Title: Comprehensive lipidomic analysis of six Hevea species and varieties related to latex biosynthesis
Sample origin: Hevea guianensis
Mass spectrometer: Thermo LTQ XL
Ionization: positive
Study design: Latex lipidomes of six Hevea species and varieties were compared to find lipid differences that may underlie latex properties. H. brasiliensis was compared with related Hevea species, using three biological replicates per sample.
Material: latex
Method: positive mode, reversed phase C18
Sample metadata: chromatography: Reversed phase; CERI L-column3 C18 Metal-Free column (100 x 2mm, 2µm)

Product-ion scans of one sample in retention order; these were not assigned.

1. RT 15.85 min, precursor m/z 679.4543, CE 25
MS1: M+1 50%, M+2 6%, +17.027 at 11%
111.890 4
119.085 100
124.910 4
133.065 22
150.936 5
246.988 4
252.121 5
363.121 4
390.340 4
503.784 4
679.452 18

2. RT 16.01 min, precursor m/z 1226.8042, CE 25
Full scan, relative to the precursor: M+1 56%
152.172 45
221.205 45
259.169 52
366.259 48
491.483 41
706.134 41
813.566 47
1106.627 83
1129.884 100

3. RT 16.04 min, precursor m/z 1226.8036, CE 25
133.828 35
140.151 41
164.069 34
176.785 35
196.895 41
227.280 37
231.246 43
247.157 34
259.169 100
406.946 38
513.523 38
626.295 39
673.587 38
846.651 40
1071.892 39

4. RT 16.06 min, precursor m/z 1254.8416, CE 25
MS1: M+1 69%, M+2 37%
259.168 100
401.495 32
455.264 40
580.774 33
646.130 30
818.907 29
909.777 40
1123.397 35
1129.917 57

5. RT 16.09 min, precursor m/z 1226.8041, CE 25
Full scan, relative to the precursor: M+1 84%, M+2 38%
125.922 58
142.054 57
166.961 56
194.060 64
205.828 48
248.790 71
259.168 83
278.137 55
297.940 52
342.860 56
380.083 51
380.116 50
617.853 56
655.212 60
758.757 60
775.039 71
811.896 50
916.447 56
1129.886 100

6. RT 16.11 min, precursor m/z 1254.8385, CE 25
169.175 30
209.754 25
259.168 100
273.281 24
359.290 27
414.241 30
488.454 26
903.214 28
924.209 30
961.156 26
1106.666 35
1129.898 52

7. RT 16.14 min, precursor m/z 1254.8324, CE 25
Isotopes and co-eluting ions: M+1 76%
210.106 47
238.833 44
259.168 100
376.835 50
394.843 44
412.979 40
449.325 39
469.866 47
578.517 48
600.185 47
772.891 49
885.498 39
975.756 58
1048.116 44
1050.990 40
1106.678 58

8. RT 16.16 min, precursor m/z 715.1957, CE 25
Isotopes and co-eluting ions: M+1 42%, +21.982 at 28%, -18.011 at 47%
114.022 13
121.028 100
132.821 11
142.883 12
159.021 12
190.000 12
196.838 12
214.916 13
263.775 13
270.707 11
328.932 14
503.991 13
513.776 14
615.101 12
622.578 14
681.952 13
697.185 81

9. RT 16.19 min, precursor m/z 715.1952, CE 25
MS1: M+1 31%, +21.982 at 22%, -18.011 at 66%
121.028 95
129.060 13
164.104 13
176.816 13
180.068 14
234.139 14
384.349 13
402.336 15
502.291 16
697.184 100

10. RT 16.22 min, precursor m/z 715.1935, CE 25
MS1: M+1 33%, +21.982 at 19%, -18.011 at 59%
111.078 12
121.028 76
146.890 10
154.093 13
275.862 13
282.212 12
317.337 11
347.400 10
353.095 12
362.182 10
364.265 10
494.053 14
500.676 12
697.182 100

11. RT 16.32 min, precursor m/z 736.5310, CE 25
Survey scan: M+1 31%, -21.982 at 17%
116.058 6
127.852 5
222.230 5
245.294 6
304.705 6
308.986 5
358.091 6
375.004 5
391.037 6
517.289 7
588.762 6
639.582 5
652.408 6
736.532 100

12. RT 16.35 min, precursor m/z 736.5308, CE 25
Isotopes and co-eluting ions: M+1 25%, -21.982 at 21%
204.123 5
231.812 5
338.965 6
402.687 6
466.722 6
478.690 6
574.980 7
611.407 6
736.530 100

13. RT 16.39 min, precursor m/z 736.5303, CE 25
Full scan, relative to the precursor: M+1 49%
151.973 5
171.921 5
172.202 5
172.846 5
251.023 5
262.761 5
301.937 5
543.575 5
630.073 5
736.532 100

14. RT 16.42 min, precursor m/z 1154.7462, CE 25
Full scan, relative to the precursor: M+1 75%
272.180 44
286.132 44
365.706 42
407.880 40
452.225 54
496.567 48
570.531 46
712.962 53
745.292 82
749.112 49
936.965 56
1002.385 40
1056.627 52
1106.663 78
1129.885 100

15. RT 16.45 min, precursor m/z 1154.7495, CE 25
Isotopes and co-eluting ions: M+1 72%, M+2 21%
186.215 50
219.105 55
355.670 65
374.018 50
434.035 54
522.235 53
579.200 61
588.853 47
639.753 59
687.108 63
745.292 82
800.956 60
816.248 72
836.942 54
900.599 66
1129.906 100
1133.221 70

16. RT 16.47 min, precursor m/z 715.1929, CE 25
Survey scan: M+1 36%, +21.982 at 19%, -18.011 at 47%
100.036 11
121.028 100
171.935 11
248.856 13
261.992 11
324.874 15
348.981 12
431.396 12
555.032 12
697.181 82
713.224 19

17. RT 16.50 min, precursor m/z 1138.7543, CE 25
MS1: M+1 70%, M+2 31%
110.871 20
150.165 23
176.955 21
259.818 19
296.260 24
441.355 22
495.001 25
504.054 20
563.224 100
619.280 44
657.651 25
675.354 68
712.415 26
724.667 21
731.415 58
1099.876 26

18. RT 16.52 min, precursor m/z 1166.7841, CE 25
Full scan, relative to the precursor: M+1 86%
131.936 51
147.896 56
163.803 47
279.248 48
326.814 53
333.288 45
398.977 52
414.137 51
496.193 59
537.890 51
540.904 56
551.499 61
744.094 49
1119.261 48
1129.920 99
1146.639 58
1166.771 100

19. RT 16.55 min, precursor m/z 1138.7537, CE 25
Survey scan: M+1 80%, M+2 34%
113.883 25
122.069 24
227.079 38
269.041 28
394.731 31
563.229 75
619.285 77
675.351 51
700.213 24
729.285 81
731.416 100
785.344 47
787.470 30
841.418 39
846.203 26
1106.633 44
1129.889 46

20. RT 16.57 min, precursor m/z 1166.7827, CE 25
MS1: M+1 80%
100.063 55
116.023 61
142.812 63
233.115 60
273.071 65
300.207 71
328.701 61
337.026 74
377.708 70
408.811 59
473.786 86
533.363 68
535.585 71
599.943 83
667.055 60
704.651 75
844.548 85
871.341 84
1129.902 100

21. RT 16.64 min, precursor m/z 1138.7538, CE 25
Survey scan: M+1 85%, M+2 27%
125.114 53
127.869 56
133.096 51
172.204 49
239.209 49
415.500 65
563.225 95
605.115 56
657.803 56
736.870 60
1082.513 55
1101.383 75
1129.916 100

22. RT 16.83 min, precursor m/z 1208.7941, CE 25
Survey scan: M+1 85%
104.017 40
104.021 34
107.084 41
257.153 100
261.868 41
292.326 40
313.984 45
510.065 36
510.095 35
558.745 61
663.190 44
728.532 48
733.498 46
870.676 45
944.996 42
962.193 48
1047.594 51
1048.423 48
1129.926 74

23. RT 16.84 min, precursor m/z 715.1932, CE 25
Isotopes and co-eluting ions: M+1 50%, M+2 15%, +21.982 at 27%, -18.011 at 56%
106.072 16
121.028 94
230.961 15
383.871 16
443.059 18
549.432 16
599.516 29
697.183 100

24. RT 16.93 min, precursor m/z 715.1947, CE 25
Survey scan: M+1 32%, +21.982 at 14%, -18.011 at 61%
108.031 12
121.028 68
168.152 12
175.831 16
176.028 14
240.772 12
447.929 14
510.620 15
580.060 14
599.497 19
679.296 14
697.180 100

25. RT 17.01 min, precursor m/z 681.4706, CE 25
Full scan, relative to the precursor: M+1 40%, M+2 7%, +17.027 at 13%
108.044 4
119.085 100
344.745 4
451.537 4
559.951 4
681.471 14

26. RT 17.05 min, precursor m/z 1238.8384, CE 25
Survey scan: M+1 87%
101.012 7
105.907 9
111.121 7
115.045 9
250.794 7
259.168 100
326.913 9
351.694 8
396.816 7
534.749 9
538.928 8
600.413 8
720.936 8
1092.344 8
1103.514 8
1106.669 9
1129.899 11
1130.043 7

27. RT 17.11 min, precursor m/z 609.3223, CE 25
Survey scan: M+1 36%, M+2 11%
107.079 3
158.186 5
163.086 4
381.087 4
495.197 4
609.325 100

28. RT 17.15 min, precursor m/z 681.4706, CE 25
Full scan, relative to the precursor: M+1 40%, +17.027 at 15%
119.085 100
134.070 8
138.057 8
151.158 8
229.194 9
240.832 8
240.898 9
360.727 9
405.017 9
431.802 9
507.363 8
613.553 10
681.470 19

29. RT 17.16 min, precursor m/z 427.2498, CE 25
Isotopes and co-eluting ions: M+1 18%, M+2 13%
260.707 9
266.105 8
297.126 8
320.706 9
427.250 100

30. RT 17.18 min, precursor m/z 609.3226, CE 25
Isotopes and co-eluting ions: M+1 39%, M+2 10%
118.836 8
139.988 7
262.966 7
317.104 7
321.016 6
345.013 7
508.420 7
609.324 100

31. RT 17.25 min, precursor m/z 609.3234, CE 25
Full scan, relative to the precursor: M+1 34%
160.124 13
169.052 13
176.966 13
188.020 13
260.930 13
493.241 18
595.040 14
609.325 100

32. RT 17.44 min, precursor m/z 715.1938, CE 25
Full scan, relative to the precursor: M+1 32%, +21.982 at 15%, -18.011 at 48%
110.019 12
121.028 100
192.099 17
202.889 14
234.919 14
238.799 12
297.877 14
399.242 15
416.011 14
426.825 16
444.720 13
613.568 14
697.185 95

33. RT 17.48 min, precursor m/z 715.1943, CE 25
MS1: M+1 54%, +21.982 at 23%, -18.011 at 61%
121.028 100
133.952 13
190.788 12
200.783 14
203.910 14
208.245 14
272.907 13
302.014 12
327.849 14
406.371 11
417.442 15
433.944 14
551.342 12
587.431 12
610.179 14
697.184 94

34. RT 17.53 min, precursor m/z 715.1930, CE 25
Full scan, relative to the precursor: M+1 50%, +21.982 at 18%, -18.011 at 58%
121.028 75
252.176 12
371.320 12
400.827 18
416.234 14
437.943 12
456.340 14
476.364 17
550.133 13
568.316 13
697.183 100

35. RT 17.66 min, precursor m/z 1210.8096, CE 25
118.094 9
129.944 9
174.164 11
175.951 9
241.758 10
259.168 100
283.820 9
285.832 9
383.063 10
496.016 11
496.490 9
547.311 10
563.293 10
1106.587 14
1129.875 14
1175.356 9

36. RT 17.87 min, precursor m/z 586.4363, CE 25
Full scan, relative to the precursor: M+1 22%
111.037 5
140.899 5
178.801 6
216.044 6
242.837 6
243.898 5
279.068 5
299.783 6
339.827 6
378.327 6
392.922 6
418.247 10
431.828 5
449.222 4
474.312 75
530.375 52
586.437 100

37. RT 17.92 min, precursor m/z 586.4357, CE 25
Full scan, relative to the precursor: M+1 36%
183.181 4
190.054 5
226.154 5
310.016 5
330.143 5
330.368 5
418.250 18
421.397 5
425.845 5
474.312 82
530.374 69
561.366 5
586.437 100

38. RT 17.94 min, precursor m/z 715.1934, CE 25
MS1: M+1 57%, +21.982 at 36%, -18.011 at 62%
121.028 87
267.128 16
333.722 14
340.711 19
494.360 16
546.926 14
697.183 100

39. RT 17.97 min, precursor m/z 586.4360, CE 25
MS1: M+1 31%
105.970 6
109.079 7
147.995 7
149.891 6
240.136 7
253.295 6
300.358 6
337.207 6
351.766 6
418.248 19
464.704 6
474.313 87
530.374 72
568.153 7
586.437 100

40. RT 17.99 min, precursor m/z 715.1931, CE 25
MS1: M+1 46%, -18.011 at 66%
109.111 15
121.028 86
136.129 15
316.363 14
438.924 15
505.018 15
526.294 14
649.167 14
687.063 17
697.180 100

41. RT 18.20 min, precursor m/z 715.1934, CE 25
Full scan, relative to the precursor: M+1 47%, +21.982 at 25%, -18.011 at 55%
103.914 14
121.028 89
138.908 15
154.078 14
174.130 15
300.840 18
304.016 14
402.117 17
579.553 19
697.180 100

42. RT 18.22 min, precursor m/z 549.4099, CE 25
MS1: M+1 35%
176.155 16
211.055 17
228.869 17
305.146 19
481.676 18
518.223 17
549.410 100

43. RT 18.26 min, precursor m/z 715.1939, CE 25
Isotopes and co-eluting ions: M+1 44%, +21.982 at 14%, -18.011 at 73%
121.028 87
165.128 14
230.187 13
251.059 12
255.017 13
364.256 14
410.467 12
412.967 13
697.181 100

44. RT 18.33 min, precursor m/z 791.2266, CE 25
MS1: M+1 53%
103.988 16
121.028 96
136.146 17
179.143 18
213.053 69
298.243 20
487.237 20
648.798 17
791.221 100

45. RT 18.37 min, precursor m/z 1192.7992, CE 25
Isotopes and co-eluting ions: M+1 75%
102.954 33
147.101 28
158.829 36
184.194 24
195.953 26
202.800 31
209.079 28
259.168 100
280.988 26
297.148 27
515.926 31
524.553 31
622.735 30
677.329 32
825.673 30
1030.535 29
1073.153 29
1129.796 42

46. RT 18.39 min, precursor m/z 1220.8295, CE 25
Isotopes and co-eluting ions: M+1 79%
109.007 8
184.224 10
239.906 11
259.167 100
334.972 10
339.658 10
340.321 9
371.731 12
414.749 10
445.430 9
446.312 10
453.381 9
461.752 9
537.929 9
789.978 11
847.826 9
883.768 10
1106.610 12
1129.872 19
1220.827 13

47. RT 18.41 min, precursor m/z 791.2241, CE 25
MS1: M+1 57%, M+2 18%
121.028 73
133.924 18
209.254 18
213.054 44
279.299 17
282.865 18
289.328 19
509.820 17
512.490 18
630.054 18
706.978 19
789.204 30
791.228 100

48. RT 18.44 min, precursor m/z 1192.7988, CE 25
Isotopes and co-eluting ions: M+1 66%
112.858 17
118.915 16
259.168 100
326.225 21
523.953 18
602.125 19
697.648 18
701.269 20
730.818 22
1028.658 18
1109.605 18
1129.866 30

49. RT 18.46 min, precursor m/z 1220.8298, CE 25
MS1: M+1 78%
105.866 8
130.064 8
150.085 8
259.168 100
304.991 11
540.144 8
656.102 9
700.970 8
1106.679 12
1129.910 16
1137.176 10
1220.829 18

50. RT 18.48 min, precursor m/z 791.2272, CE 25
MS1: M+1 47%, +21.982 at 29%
108.894 20
121.028 89
130.946 19
213.054 54
326.148 21
352.228 23
416.426 19
469.665 18
487.279 19
497.381 18
780.704 20
785.584 20
789.199 35
791.224 100

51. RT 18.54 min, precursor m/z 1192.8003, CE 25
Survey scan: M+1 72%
195.015 25
206.213 22
206.221 23
259.169 100
325.672 31
326.029 26
338.108 29
483.437 29
545.712 36
909.185 38
1129.866 44
1139.360 29
